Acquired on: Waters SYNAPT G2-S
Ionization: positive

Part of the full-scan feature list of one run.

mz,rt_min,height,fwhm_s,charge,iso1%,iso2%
804.520,12.98,3.8e2,20,-,-,-
100.503,13.04,6.2e2,34,-,-,-
160.081,13.04,5.9e2,25,-,-,-
128.112,13.04,5.9e2,101,-,-,-
327.230,13.04,5.6e2,24,-,-,-
948.774,13.04,4.9e2,36,-,-,-
85.069,13.04,4.8e2,101,-,-,-
178.129,13.04,4.4e2,21,-,-,-
191.088,13.04,4.0e2,15,-,-,-
824.353,13.04,3.4e2,15,-,-,-
119.054,13.04,3.1e2,19,-,-,-
108.049,13.07,5.9e2,80,-,-,-
692.518,13.07,5.6e2,28,1,69,-
490.223,13.07,5.4e2,85,-,-,-
482.412,13.07,4.2e2,17,-,-,-
509.333,13.07,4.0e2,13,-,-,-
110.076,13.07,3.9e2,21,-,-,-
337.106,13.07,3.3e2,8,-,-,-
467.237,13.07,3.3e2,19,-,-,-
441.277,13.07,3.2e2,13,-,-,-
399.311,13.07,3.0e2,19,-,-,-
658.533,13.07,2.9e2,28,-,-,-
113.100,13.11,5.9e2,31,-,-,-
322.182,13.11,5.0e2,43,-,-,-
761.592,13.11,4.1e2,23,-,-,-
199.176,13.11,4.0e2,40,-,-,-
98.064,13.14,5.6e2,125,-,-,-
89.052,13.14,5.5e2,8,-,-,-
519.419,13.14,4.9e2,13,-,-,-
181.140,13.14,4.8e2,34,-,-,-
397.275,13.14,4.8e2,42,-,-,-
176.098,13.14,4.5e2,25,-,-,-
451.183,13.14,3.1e2,29,-,-,-
611.204,13.17,5.9e2,28,-,-,-
702.437,13.17,5.5e2,63,-,-,-
273.166,13.17,5.3e2,46,-,-,-
686.461,13.17,4.8e2,29,-,-,-
69.986,13.17,4.1e2,45,-,-,-
453.366,13.17,4.1e2,15,-,-,-
425.331,13.17,3.3e2,64,-,-,-
720.546,13.20,5.2e2,27,-,-,-
537.500,13.20,4.8e2,15,-,-,-
483.377,13.20,4.4e2,27,-,-,-
356.074,13.20,3.9e2,31,-,-,-
691.528,13.20,3.5e2,13,-,-,-
199.145,13.20,3.2e2,21,-,-,-
818.401,13.26,4.5e2,19,-,-,-
164.096,13.26,4.0e2,11,-,-,-
438.387,13.26,4.0e2,13,-,-,-
281.099,13.26,2.7e2,25,-,-,-
435.207,13.30,5.8e2,125,-,-,-
150.084,13.30,5.7e2,11,-,-,-
377.330,13.30,5.4e2,38,-,-,-
126.060,13.30,4.3e2,40,-,-,-
520.348,13.30,4.0e2,15,-,-,-
114.085,13.30,3.9e2,49,-,-,-
68.043,13.30,3.7e2,25,-,-,-
146.992,13.30,3.3e2,17,-,-,-
747.603,13.30,3.0e2,15,-,-,-
301.075,13.33,5.9e2,9,-,-,-
229.137,13.33,5.7e2,34,-,-,-
365.210,13.33,5.5e2,81,-,-,-
174.074,13.33,5.5e2,25,-,-,-
196.151,13.33,4.7e2,73,-,-,-
557.304,13.33,4.6e2,11,-,-,-
455.323,13.33,3.5e2,15,-,-,-
551.345,13.33,3.2e2,17,-,-,-
147.073,13.33,3.0e2,34,-,-,-
816.674,13.36,4.9e2,13,-,-,-
698.618,13.36,4.4e2,21,-,-,-
665.525,13.36,4.1e2,17,-,-,-
443.311,13.36,4.0e2,8,-,-,-
327.201,13.36,3.8e2,15,-,-,-
263.235,13.36,3.6e2,11,-,-,-
250.174,13.40,5.5e2,59,-,-,-
158.091,13.40,4.7e2,29,-,-,-
745.617,13.40,4.2e2,34,-,-,-
350.256,13.40,3.9e2,55,-,-,-
577.390,13.40,3.8e2,21,-,-,-
209.099,13.40,3.5e2,17,-,-,-
776.266,13.40,3.4e2,21,-,-,-
123.060,13.45,5.9e2,53,-,-,-
197.124,13.45,5.6e2,25,-,-,-
179.085,13.45,5.3e2,13,-,-,-
865.732,13.45,4.6e2,58,-,-,-
721.513,13.45,4.4e2,23,-,-,-
162.083,13.45,4.3e2,55,-,-,-
717.596,13.45,4.2e2,36,-,-,-
703.561,13.45,4.2e2,9,-,-,-
271.154,13.45,2.9e2,19,-,-,-
945.243,13.52,4.9e2,29,-,-,-
99.048,13.52,3.8e2,21,-,-,-
717.541,13.52,3.8e2,29,-,-,-
728.618,13.55,6.2e2,15,-,-,-
176.100,13.55,5.8e2,25,-,-,-
535.265,13.55,5.6e2,50,-,-,-
441.362,13.55,5.5e2,8,-,-,-
142.091,13.55,5.0e2,40,-,-,-
373.192,13.55,4.7e2,21,-,-,-
230.137,13.55,4.7e2,99,-,-,-
191.087,13.55,3.7e2,35,-,-,-
705.551,13.55,3.1e2,13,-,-,-
707.507,13.59,5.8e2,13,-,-,-
245.149,13.59,5.2e2,54,-,-,-
247.165,13.59,4.4e2,44,-,-,-
121.057,13.59,4.4e2,32,-,-,-
762.599,13.59,4.0e2,15,-,-,-
220.152,13.59,3.8e2,42,-,-,-
919.738,13.59,3.8e2,59,-,-,-
747.551,13.59,3.3e2,21,-,-,-
154.111,13.62,5.7e2,59,-,-,-
666.664,13.62,3.1e2,13,-,-,-
479.283,13.68,6.0e2,44,-,-,-
734.567,13.68,5.8e2,17,-,-,-
180.108,13.68,5.5e2,23,-,-,-
684.599,13.68,5.4e2,83,-,-,-
166.129,13.68,5.2e2,54,-,-,-
700.584,13.68,5.0e2,40,-,-,-
113.100,13.68,3.9e2,50,-,-,-
659.499,13.68,3.3e2,40,-,-,-
509.466,13.68,3.1e2,11,-,-,-
119.054,13.71,5.8e2,40,-,-,-
275.163,13.71,4.8e2,44,-,-,-
884.710,13.71,3.8e2,15,-,-,-
281.100,13.71,3.4e2,27,-,-,-
283.262,13.74,6.2e2,56,-,-,-
208.152,13.74,6.0e2,46,-,-,-
159.061,13.74,5.9e2,95,-,-,-
295.202,13.74,5.5e2,31,-,-,-
81.038,13.74,4.9e2,57,-,-,-
126.060,13.74,4.8e2,23,-,-,-
150.060,13.74,4.5e2,31,-,-,-
489.427,13.74,4.1e2,10,-,-,-
607.380,13.74,4.0e2,15,-,-,-
608.413,13.74,3.5e2,19,-,-,-
818.392,13.78,5.1e2,25,-,-,-
335.130,13.78,4.9e2,13,-,-,-
371.107,13.78,4.7e2,17,-,-,-
186.073,13.78,4.2e2,23,-,-,-
731.548,13.78,3.8e2,17,-,-,-
169.102,13.78,3.6e2,33,-,-,-
147.086,13.78,3.0e2,17,-,-,-
933.800,13.78,2.9e2,27,-,-,-
661.488,13.81,6.1e2,42,-,-,-
152.076,13.81,6.0e2,91,-,-,-
227.100,13.81,5.9e2,17,-,-,-
719.563,13.84,5.2e2,21,-,-,-
548.440,13.84,4.7e2,27,-,-,-
681.595,13.84,4.6e2,13,-,-,-
445.127,13.84,4.3e2,52,-,-,-
503.118,13.84,3.7e2,17,-,-,-
548.941,13.90,6.1e2,15,-,-,-
214.105,13.90,4.9e2,63,-,-,-
233.146,13.90,4.8e2,21,-,-,-
691.533,13.90,4.8e2,17,-,-,-
137.087,13.90,4.6e2,69,-,-,-
145.948,13.90,3.8e2,31,-,-,-
540.427,13.90,3.3e2,15,-,-,-
183.109,13.93,6.0e2,19,-,-,-
354.288,13.93,5.8e2,40,-,-,-
365.206,13.93,5.6e2,40,-,-,-
139.081,13.93,5.2e2,125,-,-,-
182.126,13.93,3.6e2,40,-,-,-
137.958,13.93,3.3e2,17,-,-,-
575.261,13.97,6.2e2,23,-,-,-
203.100,13.97,6.2e2,57,-,-,-
125.084,13.97,5.7e2,90,-,-,-
411.316,13.97,3.8e2,49,-,-,-
665.487,13.97,3.2e2,17,-,-,-
139.117,13.97,2.9e2,31,-,-,-
214.249,14.00,6.0e2,54,-,-,-
457.300,14.00,5.9e2,28,-,-,-
313.274,14.00,5.5e2,76,-,-,-
399.254,14.00,5.1e2,19,-,-,-
735.532,14.00,4.8e2,21,-,-,-
453.365,14.00,4.7e2,67,-,-,-
367.263,14.00,4.4e2,11,-,-,-
193.122,14.00,4.2e2,17,-,-,-
612.524,14.00,4.2e2,8,-,-,-
228.121,14.00,4.2e2,33,-,-,-
607.479,14.00,3.7e2,10,-,-,-
147.074,14.00,3.5e2,17,-,-,-
712.631,14.00,3.3e2,15,-,-,-
137.101,14.03,5.3e2,97,-,-,-
150.077,14.03,5.1e2,19,-,-,-
509.471,14.03,4.4e2,39,-,-,-
121.057,14.03,4.3e2,25,-,-,-
762.599,14.07,5.9e2,29,-,-,-
216.121,14.07,5.6e2,76,-,-,-
865.732,14.07,4.8e2,21,-,-,-
661.498,14.07,4.7e2,17,-,-,-
647.507,14.07,4.4e2,55,-,-,-
707.496,14.07,4.3e2,19,-,-,-
206.099,14.12,5.2e2,68,-,-,-
708.587,14.12,4.3e2,36,-,-,-
201.108,14.12,4.3e2,19,-,-,-
309.185,14.12,4.2e2,11,-,-,-
565.581,14.12,4.0e2,24,-,-,-
191.102,14.12,3.4e2,19,-,-,-
817.577,14.16,5.5e2,17,-,-,-
427.287,14.16,5.0e2,63,-,-,-
455.322,14.16,4.9e2,42,-,-,-
752.614,14.16,4.7e2,23,-,-,-
787.615,14.16,4.4e2,46,-,-,-
311.296,14.16,4.0e2,17,-,-,-
814.675,14.16,3.6e2,25,-,-,-
125.102,14.19,5.8e2,32,-,-,-
731.551,14.19,5.0e2,18,-,-,-
576.122,14.19,4.5e2,32,-,-,-
387.141,14.19,4.1e2,15,-,-,-
780.627,14.19,3.7e2,17,-,-,-
219.171,14.19,3.6e2,36,-,-,-
326.217,14.22,6.0e2,44,-,-,-
707.510,14.22,5.8e2,11,-,-,-
208.150,14.22,5.3e2,35,-,-,-
459.288,14.22,5.3e2,28,-,-,-
600.466,14.22,4.5e2,27,-,-,-
731.604,14.22,4.5e2,40,-,-,-
733.527,14.22,4.1e2,27,-,-,-
785.308,14.22,4.1e2,9,-,-,-
760.599,14.22,3.8e2,21,-,-,-
220.153,14.26,4.4e2,17,-,-,-
583.484,14.26,4.3e2,29,-,-,-
603.544,14.26,4.2e2,27,-,-,-
717.535,14.31,6.3e2,31,-,-,-
613.078,14.31,6.1e2,19,-,-,-
371.105,14.31,4.8e2,17,-,-,-
685.226,14.31,4.7e2,13,-,-,-
154.130,14.31,4.6e2,20,-,-,-
747.550,14.31,4.5e2,42,-,-,-
722.565,14.31,3.6e2,11,-,-,-
723.078,14.35,6.0e2,29,-,-,-
797.192,14.35,5.8e2,33,-,-,-
627.240,14.35,5.5e2,27,-,-,-
733.592,14.35,5.4e2,15,-,-,-
789.630,14.35,5.1e2,19,-,-,-
341.019,14.35,5.0e2,25,-,-,-
748.580,14.35,4.9e2,32,-,-,-
607.376,14.35,3.8e2,22,-,-,-
873.219,14.35,3.5e2,21,-,-,-
232.807,14.38,6.2e2,17,-,-,-
394.878,14.38,6.0e2,8,-,-,-
216.834,14.38,5.8e2,17,-,-,-
381.185,14.38,5.7e2,40,-,-,-
200.859,14.38,5.7e2,19,-,-,-
429.306,14.38,5.5e2,13,-,-,-
905.759,14.38,5.3e2,12,-,-,-
745.565,14.38,5.2e2,54,-,-,-
703.571,14.38,5.0e2,80,-,-,-
256.129,14.38,3.8e2,13,-,-,-
703.516,14.40,5.6e2,15,-,-,-
775.614,14.40,5.4e2,44,-,-,-
335.126,14.40,5.2e2,14,-,-,-
106.944,14.40,5.2e2,8,-,-,-
670.571,14.40,5.0e2,12,-,-,-
718.540,14.40,4.9e2,21,-,-,-
378.904,14.40,4.7e2,8,-,-,-
759.579,14.40,4.6e2,25,-,-,-
871.220,14.40,4.6e2,21,-,-,-
597.097,14.40,4.2e2,19,-,-,-
732.550,14.40,4.0e2,14,-,-,-
152.096,14.40,4.0e2,93,-,-,-
150.972,14.40,3.7e2,8,-,-,-
648.510,14.40,2.9e2,14,-,-,-
506.199,14.43,6.1e2,32,-,-,-
717.524,14.43,5.6e2,11,-,-,-
312.327,14.43,5.5e2,61,-,-,-
274.873,14.43,4.9e2,8,-,-,-
250.175,14.43,4.6e2,16,-,-,-
661.520,14.43,4.4e2,50,-,-,-
978.845,14.43,3.0e2,13,-,-,-
693.514,14.45,5.5e2,21,-,-,-
365.210,14.45,5.1e2,21,-,-,-
158.091,14.45,4.6e2,21,-,-,-
146.992,14.45,4.5e2,21,-,-,-
139.908,14.45,4.0e2,10,-,-,-
164.076,14.45,3.7e2,15,-,-,-
605.425,14.45,3.5e2,19,-,-,-
591.345,14.48,4.4e2,8,-,-,-
321.317,14.54,5.7e2,9,-,-,-
142.985,14.54,4.6e2,11,-,-,-
460.206,14.54,4.1e2,17,-,-,-
215.100,14.57,3.6e2,9,-,-,-
104.947,14.60,6.1e2,8,-,-,-
128.950,14.60,4.8e2,13,-,-,-
519.193,14.60,4.5e2,16,-,-,-
119.951,14.60,4.5e2,8,-,-,-
295.193,14.60,3.4e2,10,-,-,-
281.102,14.60,2.7e2,23,-,-,-
140.978,14.64,4.8e2,11,-,-,-
240.883,14.64,4.0e2,13,-,-,-
135.920,14.64,3.4e2,15,-,-,-
